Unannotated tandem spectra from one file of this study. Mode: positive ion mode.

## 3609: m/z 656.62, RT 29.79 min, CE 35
506.22|11
528.28|12
529.03|11
533.98|30
570.55|13
579.28|23
583.17|19
585.81|13
586.85|16
588.10|16
591.58|13
594.65|11
595.48|11
612.96|14
614.90|41
638.54|90
639.52|16
640.24|13
641.05|12
645.27|13
646.83|24
647.85|100

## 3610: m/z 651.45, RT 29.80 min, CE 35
290.99|7
326.26|6
342.06|5
344.20|20
360.14|45
363.26|10
378.14|8
431.01|5
459.30|19
523.11|6
573.28|6
587.41|5
591.43|7
606.46|24
609.38|6
632.42|19
633.44|100
634.36|40
638.80|5
639.65|6
642.31|22
643.07|7

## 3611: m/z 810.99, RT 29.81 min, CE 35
375.26|12
376.37|12
436.23|12
531.40|13
538.36|11
539.47|14
549.44|21
575.26|16
625.29|20
626.46|46
646.48|22
663.67|20
664.44|31
682.30|19
683.45|25
792.53|100
793.53|46
794.44|13
795.63|12
798.23|32
799.16|29
801.23|15

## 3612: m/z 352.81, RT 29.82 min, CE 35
223.92|24
224.89|100
225.84|26
242.82|38
263.00|16
270.15|15
275.06|16
283.98|16
291.22|15
294.16|17
296.79|38
308.17|20
314.89|33
324.93|21
333.93|42
334.96|59
336.10|22
337.64|29
341.63|17
343.88|57
344.85|21
352.79|30

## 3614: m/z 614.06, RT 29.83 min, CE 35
485.46|11
486.45|50
496.31|10
499.45|8
522.59|8
535.92|7
545.02|25
548.12|33
549.64|10
550.55|24
551.45|9
555.61|11
569.74|10
570.64|8
571.72|13
595.74|23
596.63|27
601.09|8
601.72|33
604.62|100
605.57|35
613.85|9

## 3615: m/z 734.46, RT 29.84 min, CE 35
240.15|13
258.11|66
275.22|32
353.38|31
369.28|17
387.30|100
388.34|15
454.31|15
482.27|30
500.27|48
581.47|30
599.46|60
600.41|14
627.66|22
668.49|17
670.93|26
714.66|66
715.82|28
716.69|33
722.31|59
724.50|13
725.33|12

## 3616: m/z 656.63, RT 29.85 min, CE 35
527.27|25
528.26|21
529.14|29
532.57|16
533.93|36
546.51|17
584.16|19
585.16|25
586.34|20
588.15|25
594.60|20
613.74|21
614.71|29
615.89|26
636.29|17
638.34|96
639.17|79
641.59|32
643.82|21
644.56|34
647.24|100
647.97|64

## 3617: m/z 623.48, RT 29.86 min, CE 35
187.05|4
235.24|7
257.18|5
263.10|11
274.29|4
321.22|4
326.29|8
332.25|13
343.33|4
344.23|25
350.18|8
361.41|4
403.14|11
431.25|13
495.15|6
553.40|5
559.43|4
604.91|10
605.63|63
606.49|100
613.82|5
614.49|15

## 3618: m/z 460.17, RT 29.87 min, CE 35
332.04|21
346.16|19
366.90|19
377.31|18
382.78|17
387.05|28
395.85|31
399.49|19
415.41|18
416.26|23
417.93|19
418.85|18
421.29|25
442.25|69
443.31|25
444.72|41
445.35|23
450.62|100
451.41|89
452.04|17
453.71|36
459.83|22

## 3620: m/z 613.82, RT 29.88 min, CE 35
357.20|11
358.14|9
437.06|11
485.27|18
486.25|56
521.36|16
541.13|14
545.41|21
549.28|14
549.92|11
551.18|9
551.89|16
554.88|9
569.20|10
570.78|17
571.60|15
595.13|28
596.21|49
597.20|15
601.47|22
604.57|100
605.55|23

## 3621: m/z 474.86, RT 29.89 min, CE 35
216.12|40
260.16|59
325.16|25
345.05|81
347.13|28
362.52|37
399.83|26
400.80|48
402.08|33
406.54|39
410.87|29
418.59|30
430.17|38
430.90|38
446.93|38
456.38|28
457.20|59
462.91|42
465.68|100
466.52|42
468.33|28
474.90|38

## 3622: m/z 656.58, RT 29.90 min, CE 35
528.21|10
529.16|16
533.88|19
564.37|12
586.19|18
588.40|13
590.53|11
591.82|33
593.04|19
594.21|18
595.31|17
596.22|15
611.46|12
613.71|11
615.03|31
637.06|11
638.27|58
639.21|49
641.70|18
644.19|12
647.26|100
648.03|36

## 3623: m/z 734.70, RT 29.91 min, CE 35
240.01|16
258.14|75
275.33|32
353.42|37
369.30|17
387.32|100
388.23|17
454.50|27
482.22|29
500.29|60
581.36|34
583.83|14
599.34|68
600.52|14
668.55|16
671.19|31
714.51|41
715.28|31
716.41|28
717.11|14
722.44|52
725.07|14

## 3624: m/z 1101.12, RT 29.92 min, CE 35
387.26|10
390.38|7
500.31|10
581.41|7
599.41|14
686.37|7
687.52|9
705.60|81
706.63|13
755.50|7
820.44|9
889.58|9
898.59|7
907.55|100
908.58|21
963.21|16
972.19|30
1022.67|11
1034.53|7
1036.69|9
1082.78|88
1085.97|9

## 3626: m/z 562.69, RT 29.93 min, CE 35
317.34|13
395.40|21
428.24|3
434.81|3
452.94|23
471.13|6
477.68|3
483.67|4
489.12|4
490.01|4
492.73|9
495.09|4
501.71|88
519.16|4
519.86|4
521.04|4
544.70|25
545.63|10
550.64|6
551.43|3
553.84|100
554.56|22

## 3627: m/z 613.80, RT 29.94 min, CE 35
437.14|8
485.27|20
486.38|37
504.98|12
535.98|12
540.21|9
541.02|8
541.72|8
545.01|23
545.77|14
549.64|15
551.17|9
551.98|12
570.17|9
571.45|10
595.47|28
596.28|33
597.45|16
601.50|21
602.35|10
604.67|100
605.49|17

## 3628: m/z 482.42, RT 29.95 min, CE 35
275.12|16
296.81|43
306.91|20
353.90|100
355.12|33
361.05|50
362.00|14
363.75|14
371.06|15
371.68|20
393.30|14
399.32|31
407.96|22
408.89|15
418.97|21
421.92|17
437.07|15
463.92|32
465.05|34
467.71|18
472.74|17
473.38|31

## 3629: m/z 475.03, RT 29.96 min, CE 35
216.01|61
260.17|52
325.01|35
344.97|55
347.20|19
361.84|19
362.62|25
383.07|22
387.58|19
401.01|23
406.65|44
417.75|39
430.37|31
446.84|44
456.16|24
457.11|54
458.15|22
459.80|21
462.86|20
464.00|20
465.80|100
474.73|33

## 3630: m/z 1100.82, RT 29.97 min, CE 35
387.28|8
482.25|6
500.31|10
581.26|8
599.48|15
686.44|7
687.50|7
705.47|68
706.62|8
755.65|8
820.65|11
842.42|6
889.65|7
897.48|7
907.59|100
908.70|10
962.98|6
972.30|20
1016.62|6
1022.57|12
1082.82|89
1085.46|5

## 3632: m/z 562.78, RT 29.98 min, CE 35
317.44|10
383.49|8
395.33|22
412.48|8
435.03|11
435.98|11
445.40|6
452.83|22
487.76|11
489.18|14
499.09|10
500.50|6
501.72|89
504.99|9
543.74|6
544.58|19
545.43|14
551.43|7
553.33|82
553.98|100
554.64|45
556.26|7

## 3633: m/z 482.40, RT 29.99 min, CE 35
247.12|18
296.71|72
307.01|20
314.53|20
353.83|100
354.94|35
361.02|50
371.39|27
393.20|20
399.33|46
407.77|24
409.00|21
418.79|35
424.90|21
437.06|21
438.11|18
442.51|22
464.14|33
465.00|28
471.93|15
473.32|34
474.28|24

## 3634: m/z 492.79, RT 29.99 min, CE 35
307.12|16
346.50|17
358.73|32
363.08|22
364.04|36
365.03|29
378.37|33
380.53|18
418.15|25
419.03|22
422.19|16
428.35|26
433.26|16
434.88|31
435.83|34
448.07|33
449.07|23
474.25|50
475.23|51
483.54|100
484.38|33
493.09|24

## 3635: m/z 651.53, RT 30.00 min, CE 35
290.95|6
342.23|7
343.45|7
344.29|16
360.19|52
361.21|17
378.14|13
459.31|25
460.21|7
523.10|19
524.24|6
573.58|6
607.67|14
609.51|9
633.40|100
634.52|83
635.31|8
636.14|10
639.08|14
640.06|8
642.15|52
643.10|13

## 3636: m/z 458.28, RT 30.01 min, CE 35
308.05|51
329.21|96
330.15|71
344.97|23
373.45|21
375.07|31
390.82|28
395.90|21
412.89|51
414.05|37
414.97|21
415.64|25
430.81|24
438.13|21
440.42|100
441.37|32
442.71|52
444.40|36
446.93|23
447.95|25
448.76|60
449.45|64

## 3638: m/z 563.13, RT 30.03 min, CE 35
204.21|2
317.24|9
395.38|11
428.37|3
435.07|2
452.88|11
471.07|3
480.53|2
489.53|3
492.63|7
498.48|4
501.73|72
505.19|3
544.63|7
545.53|8
548.85|3
550.91|4
551.75|4
553.82|100
554.49|30

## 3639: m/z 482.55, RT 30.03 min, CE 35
247.12|19
296.94|61
307.01|33
314.74|29
348.98|20
353.90|100
354.94|45
360.90|52
371.60|31
393.33|23
399.28|49
410.67|21
419.01|40
425.51|29
437.11|21
438.24|18
442.32|22
464.26|60
465.10|31
473.08|27
474.07|51
475.30|25

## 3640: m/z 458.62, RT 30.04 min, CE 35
308.06|32
308.90|19
329.00|19
330.15|44
337.10|25
344.80|27
384.94|25
386.13|23
391.09|36
401.37|25
413.28|26
415.06|20
438.01|22
439.44|26
440.42|46
441.31|23
443.41|49
444.38|29
447.11|28
449.03|49
450.13|100
458.79|25

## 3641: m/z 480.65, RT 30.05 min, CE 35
307.01|34
331.23|46
343.92|31
345.02|29
345.98|100
353.01|29
406.10|47
407.98|43
409.15|32
412.31|28
418.24|34
423.62|26
437.49|32
461.18|40
462.13|60
463.22|77
464.34|38
465.31|30
467.64|26
468.70|42
471.49|83
472.44|33

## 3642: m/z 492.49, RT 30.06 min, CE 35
307.12|18
363.47|30
364.25|37
365.23|17
378.16|25
382.73|16
401.60|16
413.24|15
419.98|19
421.18|19
430.31|18
447.96|49
449.87|18
451.42|16
463.90|17
474.11|42
475.14|51
477.21|21
480.10|20
482.75|21
483.47|100
484.37|23

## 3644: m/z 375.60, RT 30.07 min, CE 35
223.89|25
226.20|20
243.92|22
270.00|19
283.08|23
300.96|21
306.89|100
310.91|88
311.99|16
315.97|20
316.85|18
318.17|19
330.26|20
331.02|18
346.32|21
356.86|32
358.21|36
359.34|47
364.00|16
366.01|24
367.07|29
375.97|17

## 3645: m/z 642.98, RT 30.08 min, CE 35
515.13|11
516.03|11
564.05|15
567.97|11
574.48|10
575.48|11
578.58|13
579.71|12
581.20|14
582.08|11
598.51|28
599.63|16
600.31|24
601.57|16
624.55|37
625.19|42
626.00|25
628.04|13
629.31|16
630.55|22
631.22|15
634.03|100

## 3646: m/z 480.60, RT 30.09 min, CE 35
307.11|27
345.03|21
345.95|100
347.10|20
352.39|36
405.68|22
412.90|20
416.27|31
417.25|25
420.94|29
422.27|21
423.45|23
424.24|20
437.20|38
462.33|58
463.12|65
466.78|21
468.56|36
470.74|37
471.35|41
472.08|46
480.83|24

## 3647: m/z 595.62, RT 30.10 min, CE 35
428.04|12
466.17|10
467.19|21
468.00|14
477.18|11
520.99|31
522.17|18
523.20|10
525.98|10
528.06|10
531.21|19
532.05|20
534.65|10
551.23|22
552.80|49
577.29|40
577.95|49
578.62|18
583.23|47
583.88|20
586.24|100
587.00|46

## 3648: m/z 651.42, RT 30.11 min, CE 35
257.09|7
274.31|5
291.04|7
326.28|8
342.17|8
343.28|5
344.24|21
360.23|65
363.27|15
378.31|10
431.04|9
443.38|3
459.17|32
573.32|6
606.45|24
607.45|7
609.35|3
632.64|29
633.46|100
634.48|25
641.79|12
642.66|5

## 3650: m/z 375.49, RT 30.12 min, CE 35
223.99|18
226.10|21
239.91|17
246.74|27
249.11|25
270.10|18
301.04|18
301.82|18
307.03|98
311.09|100
315.11|26
317.81|19
330.99|30
331.93|26
347.00|20
357.04|45
358.14|31
359.22|21
363.15|19
365.94|23
366.78|22
375.52|26

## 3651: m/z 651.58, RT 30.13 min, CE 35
257.17|9
274.23|6
291.14|8
326.31|8
342.28|7
343.37|4
344.30|26
360.16|80
361.33|4
378.06|11
431.33|7
443.49|4
459.08|41
573.38|9
606.41|5
607.49|6
609.44|9
632.83|9
633.43|100
634.41|18
641.88|5
642.75|4

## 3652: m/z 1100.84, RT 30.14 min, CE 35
387.33|11
482.34|8
489.38|8
500.45|12
581.32|7
599.52|16
686.51|7
687.51|7
705.57|71
706.54|13
755.50|10
820.53|8
824.52|8
889.51|11
897.52|7
907.58|100
908.59|19
963.01|8
972.31|18
1022.60|13
1036.63|8
1082.88|93

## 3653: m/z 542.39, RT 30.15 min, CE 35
359.23|3
411.37|9
427.32|3
433.46|3
458.01|4
463.98|5
466.51|14
472.62|20
473.44|3
475.54|15
476.77|4
478.59|9
479.57|3
481.41|30
482.04|11
496.88|29
502.32|9
503.13|7
524.41|9
525.03|10
527.52|46
533.46|100

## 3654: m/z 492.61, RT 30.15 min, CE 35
306.86|27
358.87|20
363.98|91
365.00|57
378.26|26
382.73|20
403.37|23
418.02|33
418.91|22
428.54|34
431.36|35
434.26|20
435.22|40
447.67|51
448.66|42
449.60|20
474.19|68
475.29|41
477.12|25
482.43|29
483.36|63
484.05|100

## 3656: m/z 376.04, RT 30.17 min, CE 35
208.90|22
226.15|42
243.82|62
248.87|23
260.62|26
265.76|26
283.51|28
300.88|36
307.55|56
311.95|67
317.35|28
318.62|32
320.98|28
331.17|55
338.47|31
348.98|44
357.43|71
358.22|100
359.24|46
363.64|28
366.75|48
368.85|24

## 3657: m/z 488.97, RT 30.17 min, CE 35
359.06|53
361.02|18
376.12|31
414.18|20
414.96|24
416.46|20
420.93|46
423.34|19
427.49|44
428.52|21
431.39|69
444.25|28
444.95|43
460.93|22
470.35|59
471.18|76
472.45|51
473.58|19
479.03|20
479.67|100
480.51|40
488.82|36

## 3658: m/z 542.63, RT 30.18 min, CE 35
359.24|4
411.24|5
427.52|5
457.61|5
466.48|14
472.71|17
473.50|4
475.36|8
476.08|6
478.74|9
479.50|4
481.67|40
487.55|4
496.91|19
497.62|5
502.23|11
503.12|6
524.43|9
525.19|15
527.56|45
533.58|100
534.57|4

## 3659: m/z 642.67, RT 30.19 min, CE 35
493.05|19
514.17|35
515.29|41
516.16|14
532.63|15
559.03|15
567.34|15
568.23|21
570.93|16
582.50|16
584.02|14
598.11|16
599.01|23
623.74|21
624.69|55
625.46|41
626.40|14
629.64|20
630.64|30
631.35|17
633.66|100
634.68|15

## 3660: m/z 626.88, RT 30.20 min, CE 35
449.59|19
498.78|32
535.86|23
541.22|27
549.82|37
554.17|31
556.10|15
558.92|67
562.22|29
563.57|25
567.59|21
569.23|40
583.86|16
585.00|18
608.21|20
609.05|66
610.09|21
611.56|26
614.64|68
615.41|25
617.53|47
618.54|100

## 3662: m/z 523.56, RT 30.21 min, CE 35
238.11|3
270.17|4
376.26|4
379.91|15
405.67|9
414.49|100
489.45|2
505.53|34
514.27|7

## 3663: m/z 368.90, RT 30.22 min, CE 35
200.74|23
241.87|43
242.81|34
258.82|30
295.19|23
298.30|31
304.68|22
310.90|58
311.84|51
312.93|49
323.07|23
324.08|23
325.04|42
326.07|30
329.97|22
341.10|37
348.59|25
350.22|53
351.15|100
351.97|53
359.97|62
368.80|67

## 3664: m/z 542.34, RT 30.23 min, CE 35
411.32|5
425.05|4
427.60|4
433.54|5
455.01|4
457.66|5
463.99|4
466.55|16
472.79|24
475.32|10
475.98|4
477.00|6
478.32|6
479.10|10
481.51|41
487.52|4
496.82|32
502.53|16
524.52|21
527.53|50
532.70|6
533.59|100

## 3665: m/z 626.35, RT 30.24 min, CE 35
498.98|16
510.01|16
511.55|18
516.49|24
535.17|17
549.62|19
553.71|21
558.41|14
562.29|49
569.61|16
583.25|17
585.41|14
607.60|47
608.72|100
609.46|18
611.07|17
612.36|14
613.69|23
614.58|33
616.76|32
617.55|63
618.22|15

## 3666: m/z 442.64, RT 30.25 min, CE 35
266.14|19
275.04|23
306.97|19
314.94|27
349.30|25
353.00|24
378.02|22
382.74|20
384.87|23
386.09|29
387.09|20
398.08|21
399.04|26
415.09|20
424.31|49
425.12|52
427.42|43
430.88|69
433.13|100
433.93|57
435.96|30
442.99|25

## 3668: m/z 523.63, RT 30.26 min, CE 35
238.07|3
270.11|4
376.29|4
379.85|15
405.31|2
405.95|6
414.50|100
505.44|35
514.47|9

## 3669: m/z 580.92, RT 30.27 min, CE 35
427.79|16
457.29|28
468.14|18
489.30|20
516.14|19
517.17|23
518.99|17
523.02|43
537.70|76
538.44|27
539.46|57
540.22|39
541.15|36
561.14|21
562.56|65
563.40|24
564.05|16
564.77|25
565.91|24
568.69|66
571.28|93
572.10|100

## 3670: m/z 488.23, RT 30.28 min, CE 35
338.10|31
359.10|18
359.95|13
361.07|25
378.32|14
382.14|11
413.88|17
415.89|14
420.00|18
423.85|17
424.60|13
443.41|31
444.11|26
444.73|19
445.47|12
470.10|88
471.14|23
472.81|15
473.77|18
478.84|87
479.62|100
487.87|18

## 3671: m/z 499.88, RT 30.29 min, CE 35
337.20|13
365.21|11
369.51|15
371.16|12
373.01|24
406.69|21
413.23|12
425.07|23
426.05|18
436.68|12
442.13|24
442.81|50
454.78|20
471.81|14
481.21|40
482.26|61
485.17|14
487.81|16
488.87|22
490.20|100
491.20|82
499.74|16

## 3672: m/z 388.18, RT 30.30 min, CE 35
242.98|26
258.01|24
270.80|25
314.12|19
319.76|26
325.01|27
329.96|28
331.07|39
331.99|30
343.39|26
344.08|24
345.15|25
350.14|22
359.83|20
360.89|24
370.29|100
371.28|23
373.57|29
378.65|29
379.51|45
380.40|28
387.95|54

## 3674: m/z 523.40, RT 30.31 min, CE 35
238.13|3
270.10|3
376.35|4
379.86|13
405.67|8
414.36|100
505.30|31
514.49|7

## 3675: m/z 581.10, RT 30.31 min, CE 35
428.17|15
489.30|18
508.24|14
509.48|16
513.05|11
517.10|12
521.36|11
522.72|15
523.36|17
538.02|51
539.43|22
540.14|83
541.08|36
561.39|19
562.43|30
563.36|48
564.37|15
565.64|14
568.50|39
569.13|14
571.70|100
572.56|73

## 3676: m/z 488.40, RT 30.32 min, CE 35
338.14|18
360.15|13
360.92|20
378.87|15
384.19|8
413.86|9
415.80|7
417.24|8
421.17|8
423.94|12
431.13|27
432.98|8
443.34|12
444.26|14
445.04|15
447.46|9
470.27|47
471.25|16
472.55|10
476.23|18
477.24|12
479.34|100

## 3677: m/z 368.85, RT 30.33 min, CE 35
240.92|31
242.90|54
259.81|29
294.97|30
296.22|28
309.05|33
310.14|29
311.02|45
311.94|32
312.95|35
323.07|22
324.30|24
325.07|39
326.26|21
327.42|41
350.39|52
351.34|100
352.24|26
353.27|21
354.18|21
359.76|58
368.86|53

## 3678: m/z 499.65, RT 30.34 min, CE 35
371.11|9
425.01|16
426.11|11
430.94|9
432.11|10
434.89|13
435.95|10
440.93|12
442.36|19
443.72|9
454.34|11
455.32|11
456.39|10
457.94|10
471.53|9
481.10|33
481.87|22
484.59|10
489.59|42
490.65|100
491.39|16
499.65|10

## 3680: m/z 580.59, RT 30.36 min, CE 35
430.66|16
439.61|15
452.18|23
453.01|18
489.44|30
505.82|17
507.73|23
517.06|16
523.05|35
535.77|16
537.73|66
538.55|16
539.25|20
539.89|17
541.07|35
561.64|26
562.35|35
563.10|35
568.20|67
568.90|26
571.12|100
571.98|63
